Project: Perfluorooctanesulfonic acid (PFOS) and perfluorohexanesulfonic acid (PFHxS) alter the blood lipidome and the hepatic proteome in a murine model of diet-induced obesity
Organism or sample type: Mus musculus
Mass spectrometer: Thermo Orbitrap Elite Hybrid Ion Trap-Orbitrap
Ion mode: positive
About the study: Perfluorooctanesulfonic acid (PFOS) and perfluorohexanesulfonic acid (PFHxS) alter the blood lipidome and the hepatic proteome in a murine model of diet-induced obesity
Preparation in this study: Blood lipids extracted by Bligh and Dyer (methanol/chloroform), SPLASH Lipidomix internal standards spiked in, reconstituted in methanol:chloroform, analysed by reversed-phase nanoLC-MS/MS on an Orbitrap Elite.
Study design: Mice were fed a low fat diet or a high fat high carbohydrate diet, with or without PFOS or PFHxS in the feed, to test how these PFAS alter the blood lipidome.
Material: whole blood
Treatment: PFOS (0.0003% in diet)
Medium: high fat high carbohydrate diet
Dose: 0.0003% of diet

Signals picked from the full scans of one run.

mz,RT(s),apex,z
565.283,47,7.6e6,1
609.309,47,7.2e6,-
521.257,47,6.3e6,1
415.037,47,6.1e6,1
477.231,47,3.1e6,1
633.338,47,3.0e6,2
567.299,47,2.8e6,2
525.288,47,2.7e6,1
569.314,47,2.6e6,1
481.262,47,2.4e6,1
545.286,47,2.1e6,2
613.340,47,1.8e6,1
415.087,47,1.6e6,-
523.272,47,1.5e6,2
657.367,47,1.3e6,1
433.204,47,1.2e6,-
545.114,47,1.1e6,-
524.371,47,1.0e6,-
389.112,47,9.8e5,-
578.321,47,9.8e5,2
617.119,47,9.2e5,1
600.334,47,9.0e5,2
501.108,47,8.9e5,-
501.260,47,8.8e5,2
637.108,47,7.7e5,-
546.353,47,7.6e5,-
470.241,47,7.4e5,-
534.295,47,6.9e5,2
352.090,47,6.5e5,-
479.247,47,5.1e5,-
492.254,47,5.0e5,-
512.282,47,4.9e5,-
1176.353,47,4.7e5,-
400.985,47,4.3e5,-
745.419,47,3.9e5,-
431.068,47,3.3e5,-
404.704,47,3.1e5,-
787.431,47,3.1e5,-
425.109,49,1.5e7,1
839.175,49,8.3e6,1
653.335,49,5.6e6,1
697.362,49,4.1e6,1
589.312,49,3.3e6,2
691.137,49,1.2e6,1
1093.276,49,8.4e5,-
743.405,49,7.7e5,2
678.367,49,5.9e5,-
644.861,49,5.8e5,-
804.551,49,5.7e5,-
700.381,49,5.1e5,-
561.111,52,5.5e6,1
655.351,52,2.4e6,2
911.214,52,1.5e6,-
1042.266,52,1.2e6,-
1023.237,52,4.3e5,-
666.875,52,4.3e5,-
757.555,52,3.8e5,-
1118.327,52,3.2e5,-
691.174,52,2.9e5,-
763.177,55,2.6e7,1
843.170,55,1.1e6,-
1063.228,55,1.1e6,-
661.154,55,8.7e5,-
768.172,55,6.9e5,-
710.401,55,5.5e5,2
830.243,55,4.1e5,-
1077.261,59,3.5e7,1
677.364,59,2.0e6,-
779.208,59,1.0e6,1
906.259,59,7.8e5,1
765.416,59,5.8e5,-
1005.223,59,5.8e5,1
688.387,59,5.3e5,2
754.432,59,3.7e5,-
758.222,62,2.4e7,1
741.195,62,7.6e6,1
800.243,62,2.9e6,1
611.325,62,2.9e6,-
782.568,62,2.1e6,1
711.127,62,6.6e5,1
1021.237,62,5.9e5,1
1177.354,62,4.5e5,1
1037.269,64,9.4e6,1
1228.299,64,2.9e6,-
741.388,64,2.9e6,-
758.569,64,2.4e6,1
734.569,64,2.3e6,1
1300.318,64,2.0e6,-
725.164,64,1.7e6,1
784.586,64,1.0e6,1
780.551,64,9.4e5,-
1303.317,64,9.0e5,-
786.601,64,8.9e5,1
753.613,64,8.8e5,-
1064.229,64,6.8e5,1
786.417,64,5.9e5,-
1043.264,64,5.5e5,-
808.584,64,5.5e5,-
1117.326,64,5.3e5,-
568.301,64,4.9e5,-
1375.337,64,4.4e5,-
834.600,64,4.1e5,-
775.595,64,3.5e5,-
760.585,67,3.1e6,1
1112.288,67,2.9e6,1
890.233,67,2.3e6,-
610.313,67,1.9e6,-
1185.306,67,1.6e6,1
1115.285,67,1.1e6,-
662.154,67,1.0e6,2
489.056,67,8.2e5,-
563.074,67,4.9e5,-
1007.220,67,4.6e5,-
579.106,67,3.8e5,-
543.100,67,2.9e5,-
485.113,70,2.6e8,1
707.169,70,1.6e7,-
445.120,70,1.0e7,1
709.167,70,5.3e6,1
489.106,70,3.8e6,-
463.131,70,3.3e6,-
699.378,70,1.4e6,-
677.866,70,1.2e6,-
892.230,70,9.2e5,1
763.445,70,7.8e5,-
675.390,70,7.7e5,-
719.418,70,7.2e5,-
447.099,70,6.5e5,-
622.848,70,5.6e5,-
1094.275,70,4.8e5,-
635.130,73,5.0e6,1
615.139,73,1.2e6,1
1259.325,73,9.4e5,1
1091.276,73,8.7e5,-
785.147,73,4.6e5,-
670.216,73,3.5e5,-
595.154,73,3.4e5,-
1299.318,76,1.8e6,-
1229.298,76,1.5e6,1
1115.328,76,9.6e5,-
810.600,76,7.5e5,1
1304.317,76,5.2e5,-
1210.268,76,3.9e5,1
1374.336,76,3.8e5,-
1225.299,79,3.5e6,1
1134.269,79,1.6e6,1
1302.317,79,1.6e6,-
1062.228,79,1.2e6,-
1263.323,79,4.7e5,-
652.145,79,4.5e5,-
1111.288,83,2.9e6,-
891.230,83,1.6e6,-
1133.268,83,1.4e6,-
661.654,83,1.1e6,-
698.164,83,1.0e6,-
1092.277,83,8.1e5,-
1136.248,83,7.9e5,-
1116.284,83,5.3e5,-
595.137,83,5.2e5,-
948.219,83,4.8e5,-
889.232,86,2.6e6,-
1114.286,86,1.7e6,-
1061.227,86,1.0e6,-
963.251,89,7.2e6,-
724.421,89,3.0e6,2
966.249,89,3.0e6,-
680.395,89,2.8e6,2
746.435,89,2.5e6,2
658.382,89,2.3e6,2
768.448,89,2.2e6,2
721.944,89,2.1e6,2
636.369,89,2.1e6,2
790.461,89,1.7e6,2
614.356,89,1.6e6,2
765.970,89,1.5e6,2
812.473,89,1.3e6,2
787.983,89,1.2e6,2
669.404,89,1.1e6,2
691.417,89,1.0e6,2
713.430,89,1.0e6,2
735.444,89,8.5e5,2
667.176,89,8.5e5,1
647.391,89,8.4e5,-
809.996,89,7.8e5,2
625.378,89,7.3e5,-
680.426,89,7.3e5,-
710.952,89,6.6e5,-
666.373,89,6.5e5,-
834.487,89,6.2e5,-
832.009,89,6.2e5,-
1018.259,89,5.2e5,-
649.162,89,4.6e5,-
781.187,92,1.9e7,1
765.156,92,1.2e7,1
985.233,92,5.3e6,1
702.409,92,3.2e6,2
743.957,92,2.1e6,2
1060.251,92,2.0e6,1
699.931,92,2.0e6,2
1301.317,92,2.0e6,-
